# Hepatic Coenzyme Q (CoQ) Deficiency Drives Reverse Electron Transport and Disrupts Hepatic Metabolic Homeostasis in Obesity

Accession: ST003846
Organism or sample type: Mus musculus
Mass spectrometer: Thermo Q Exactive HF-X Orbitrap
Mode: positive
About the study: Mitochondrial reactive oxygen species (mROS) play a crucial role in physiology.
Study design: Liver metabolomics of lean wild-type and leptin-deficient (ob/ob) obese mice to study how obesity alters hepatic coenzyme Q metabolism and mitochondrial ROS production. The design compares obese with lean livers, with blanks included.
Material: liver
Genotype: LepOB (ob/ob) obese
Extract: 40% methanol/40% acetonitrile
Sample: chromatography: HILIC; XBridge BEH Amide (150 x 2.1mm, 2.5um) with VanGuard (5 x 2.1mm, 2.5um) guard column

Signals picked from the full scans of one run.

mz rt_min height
261.131 6.33 4.3e6
298.025 6.33 3.0e6
216.022 6.33 8.3e5
245.049 6.33 5.2e5
380.028 6.33 4.4e5
462.031 6.33 4.2e5
256.014 6.33 3.7e5
321.986 6.33 3.5e5
403.989 6.33 2.2e5
174.012 6.35 2.2e5
217.105 6.37 6.7e6
90.056 6.37 2.2e6
132.077 6.37 7.0e5
292.008 6.37 2.3e5
210.005 6.39 2.7e5
188.023 6.39 2.2e5
146.093 6.41 1.9e6
163.110 6.41 2.9e5
162.113 6.43 7.2e7
184.095 6.43 2.1e6
125.021 6.43 2.7e5
131.962 6.46 2.4e5
179.035 6.50 1.0e6
132.102 6.50 3.0e5
247.058 6.50 2.6e5
220.971 6.54 2.1e5
118.087 6.57 1.1e7
100.076 6.57 1.6e6
87.045 6.57 7.5e5
173.079 6.68 2.4e6
90.056 6.73 1.2e6
241.029 6.81 2.1e5
365.106 6.85 4.7e6
122.081 6.85 8.6e5
381.079 6.85 6.3e5
288.075 6.85 6.1e5
88.076 6.85 5.0e5
360.150 6.85 4.2e5
100.113 6.85 3.3e5
325.113 6.85 2.4e5
137.108 6.88 2.6e5
406.132 6.90 2.3e5
76.040 6.92 5.0e5
188.007 6.95 5.3e5
235.913 6.97 1.1e6
147.076 6.97 2.7e5
104.071 6.99 3.2e5
120.066 7.01 3.9e5
283.084 7.06 4.7e5
244.075 7.06 2.2e5
146.118 7.17 4.4e6
130.050 7.24 3.2e7
147.076 7.24 3.1e7
169.058 7.24 1.2e7
84.045 7.24 4.3e6
151.048 7.24 2.9e6
152.032 7.24 2.5e6
131.053 7.24 1.9e6
148.080 7.24 1.8e6
191.040 7.24 1.7e6
185.032 7.24 8.9e5
359.091 7.24 5.8e5
101.071 7.24 4.9e5
527.143 7.24 4.2e5
315.127 7.24 3.6e5
337.109 7.24 3.4e5
167.022 7.24 2.6e5
144.982 7.26 1.8e7
103.956 7.26 4.2e6
131.962 7.26 4.3e5
226.050 7.26 2.8e5
148.073 7.26 2.3e5
237.911 7.28 2.4e5
146.980 7.34 8.3e6
233.915 7.34 1.3e6
186.009 7.34 1.2e6
88.076 7.39 4.3e5
448.143 7.41 3.4e5
296.066 7.43 1.5e6
280.092 7.45 1.4e7
258.110 7.47 5.0e7
160.133 7.47 9.3e6
537.195 7.47 6.3e6
104.107 7.47 4.8e6
221.019 7.47 3.8e5
515.213 7.47 3.5e5
794.298 7.47 2.8e5
304.175 7.47 2.6e5
553.169 7.47 2.1e5
189.123 7.52 2.8e5
385.129 7.75 8.4e5
216.063 7.77 1.2e6
198.053 7.77 4.5e5
238.045 7.77 4.2e5
260.027 7.77 2.2e5
365.106 7.79 2.3e5
248.113 7.88 1.4e6
203.053 7.91 8.0e5
198.085 7.93 4.8e5
148.061 7.95 6.1e5
176.103 7.95 3.4e5
159.077 7.95 3.0e5
128.954 8.04 1.0e6
290.160 8.14 1.6e6
262.129 8.25 2.0e6
283.175 8.25 1.8e6
89.060 8.25 5.9e5
177.112 8.25 3.0e5
148.061 8.28 6.3e6
130.050 8.28 2.7e6
276.144 8.28 2.6e6
84.045 8.28 8.1e5
192.024 8.28 5.7e5
102.055 8.28 3.6e5
214.006 8.28 2.6e5
133.086 8.30 6.1e5
195.123 8.32 6.2e6
239.149 8.32 5.4e6
306.155 8.50 1.2e6
180.979 8.55 5.3e5
134.045 8.57 2.5e5
261.144 8.60 2.9e6
158.013 8.74 1.1e6
200.023 8.77 7.4e5
262.982 8.77 2.7e5
348.070 8.89 5.2e6
370.052 8.89 5.8e5
392.034 8.89 2.1e5
74.097 8.91 2.6e5
156.077 8.96 2.8e5
129.103 8.96 2.2e5
173.021 8.99 4.4e6
98.985 8.99 2.8e6
195.003 8.99 1.1e6
216.985 8.99 3.4e5
426.048 8.99 2.3e5
306.075 8.99 2.1e5
122.082 9.01 8.1e5
88.076 9.01 6.5e5
114.092 9.03 3.2e6
100.113 9.05 4.1e5
664.117 9.08 5.3e6
123.056 9.08 1.9e6
332.562 9.08 1.2e6
686.099 9.08 4.2e5
130.050 9.08 3.5e5
147.077 9.08 3.1e5
333.064 9.08 2.4e5
136.062 9.08 2.2e5
608.089 9.10 9.6e5
149.023 9.10 5.6e5
204.087 9.10 2.8e5
325.043 9.20 1.4e6
347.025 9.20 3.1e5
97.029 9.20 2.9e5
170.058 9.22 2.1e5
128.954 9.27 5.9e5
489.115 9.27 3.6e5
137.046 9.29 3.5e5
349.054 9.29 3.4e5
405.009 9.33 9.0e5
584.089 9.33 6.7e5
199.181 9.33 3.6e5
281.048 9.33 2.3e5
589.044 9.33 2.3e5
168.123 9.41 2.3e5
142.948 9.48 2.5e5
142.027 9.58 4.7e5
151.097 9.68 1.5e6
364.065 9.71 2.4e5
219.005 9.73 4.4e5
173.079 9.75 8.4e5
243.027 9.75 2.4e5
239.001 9.85 4.3e5
281.048 9.88 2.3e5
121.966 9.90 2.7e6
428.037 9.90 8.9e5
613.159 9.90 7.7e5
674.073 9.92 2.7e6
186.009 9.92 1.4e6
188.007 9.92 6.3e5
133.960 9.92 4.5e5
696.055 9.92 3.8e5
254.071 9.92 3.5e5
144.982 9.94 3.8e7
103.956 9.94 9.1e6
131.962 9.94 9.9e5
145.979 9.94 2.6e5
237.911 9.99 2.9e5
184.074 10.01 2.9e7
262.051 10.01 2.3e6
235.913 10.01 1.3e6
206.055 10.03 3.5e6
233.915 10.03 1.4e6
100.113 10.03 3.4e5
286.087 10.03 3.0e5
222.029 10.03 2.9e5
284.033 10.03 2.6e5
74.097 10.03 2.5e5
367.140 10.03 2.3e5
